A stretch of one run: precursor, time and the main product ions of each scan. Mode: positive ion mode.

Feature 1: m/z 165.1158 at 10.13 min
80.943 : 6.0
91.978 : 6.6
105.044 : 3.6
108.045 : 3.2
124.064 : 6.2
124.086 : 76.6
124.108 : 5.8
125.075 : 6.6
126.094 : 5.4
148.087 : 13.1
165.112 : 100.0

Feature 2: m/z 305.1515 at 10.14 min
91.052 : 11.5
104.008 : 4.1
138.979 : 4.4
147.011 : 3.4
151.011 : 3.7
168.039 : 7.6
170.029 : 4.6
190.019 : 10.9
206.008 : 7.5
212.238 : 6.0
213.237 : 3.4
237.074 : 3.2
303.136 : 6.6
305.156 : 100.0

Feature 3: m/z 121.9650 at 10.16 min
82.064 : 10.0
121.964 : 100.0

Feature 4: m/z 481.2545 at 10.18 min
124.935 : 8.9
311.130 : 4.5
479.255 : 7.0
479.324 : 100.0
481.257 : 82.0

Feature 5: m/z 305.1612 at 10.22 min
91.051 : 43.8
104.006 : 52.4
151.009 : 24.8
168.032 : 68.6
170.031 : 27.6
190.019 : 42.9
191.011 : 44.8
212.237 : 100.0
219.168 : 23.8
222.097 : 39.0
258.003 : 23.8
267.327 : 40.0
303.137 : 30.5
303.195 : 54.3

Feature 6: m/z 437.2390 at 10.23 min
98.983 : 100.0
116.993 : 5.4
267.168 : 5.4
437.234 : 90.5

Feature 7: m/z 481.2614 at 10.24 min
479.323 : 100.0
481.259 : 79.6

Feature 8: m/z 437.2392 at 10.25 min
98.983 : 73.6
267.172 : 3.9
298.968 : 4.2
437.234 : 100.0

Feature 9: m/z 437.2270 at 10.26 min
83.938 : 9.5
98.983 : 100.0
99.115 : 4.3
100.996 : 4.3
116.994 : 8.2
211.043 : 4.2
267.174 : 8.2

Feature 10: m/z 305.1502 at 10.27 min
87.977 : 35.8
91.055 : 100.0
92.058 : 35.8
138.904 : 28.4
147.012 : 31.3
168.042 : 70.2
190.018 : 40.3
212.237 : 34.3
217.902 : 32.8
236.986 : 26.9
247.137 : 47.8
302.126 : 38.8
303.142 : 89.6

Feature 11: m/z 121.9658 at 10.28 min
121.076 : 11.7
121.965 : 100.0
122.069 : 13.5
122.091 : 10.4

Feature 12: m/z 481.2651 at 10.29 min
124.936 : 4.6
311.140 : 5.2
479.324 : 100.0
481.261 : 75.2

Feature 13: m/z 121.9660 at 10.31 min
93.070 : 15.7
105.073 : 19.9
121.968 : 100.0

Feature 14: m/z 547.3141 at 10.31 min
124.938 : 8.1
158.958 : 5.1
311.137 : 8.3
344.979 : 4.6
479.321 : 100.0
480.329 : 34.3
481.259 : 20.8
487.345 : 5.1
499.340 : 6.4
507.190 : 4.6
522.984 : 5.6
545.230 : 5.4
545.267 : 6.1
545.371 : 15.4

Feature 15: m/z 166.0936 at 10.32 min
83.062 : 8.9
84.043 : 4.3
124.086 : 100.0
166.096 : 67.5

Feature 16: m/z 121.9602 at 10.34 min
83.061 : 17.0
98.945 : 17.7
121.963 : 100.0

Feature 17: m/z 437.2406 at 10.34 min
98.983 : 79.2
116.993 : 5.4
267.173 : 7.4
361.177 : 3.3
437.236 : 100.0

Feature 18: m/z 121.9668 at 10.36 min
121.074 : 10.0
121.964 : 100.0
122.094 : 52.0

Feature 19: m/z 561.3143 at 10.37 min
90.975 : 12.5
124.088 : 10.7
300.326 : 16.5
325.213 : 8.5
420.228 : 9.2
422.962 : 12.9
457.279 : 14.0
479.321 : 14.0
485.233 : 12.5
495.300 : 17.3
515.307 : 11.8
559.313 : 17.3
559.381 : 100.0
559.520 : 80.1

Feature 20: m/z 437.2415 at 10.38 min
90.976 : 3.9
98.982 : 69.2
116.992 : 15.5
163.001 : 3.2
233.024 : 4.5
267.169 : 3.0
368.987 : 3.8
435.228 : 5.2
435.282 : 3.2
437.235 : 100.0

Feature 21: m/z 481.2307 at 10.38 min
311.135 : 6.5
479.250 : 5.8
479.324 : 100.0

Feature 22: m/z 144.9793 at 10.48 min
121.965 : 100.0
131.961 : 30.2
144.981 : 25.1

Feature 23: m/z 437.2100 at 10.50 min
98.984 : 100.0
116.975 : 5.5
116.997 : 5.1
158.967 : 5.7
226.951 : 7.9
230.987 : 4.9
233.027 : 7.5
298.973 : 5.1
302.994 : 5.1
320.860 : 5.9
369.003 : 8.1
435.159 : 4.7
435.203 : 7.3
435.363 : 4.7

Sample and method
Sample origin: Homo sapiens
Acquired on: maXis impact HD
Study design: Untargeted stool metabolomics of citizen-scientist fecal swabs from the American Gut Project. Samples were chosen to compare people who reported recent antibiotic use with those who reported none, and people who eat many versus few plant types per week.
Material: stool (fecal swab)
Method: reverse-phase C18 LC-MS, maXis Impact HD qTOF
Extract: 90% ethanol-water
Study: American Gut Phase 1 - Metabolomics
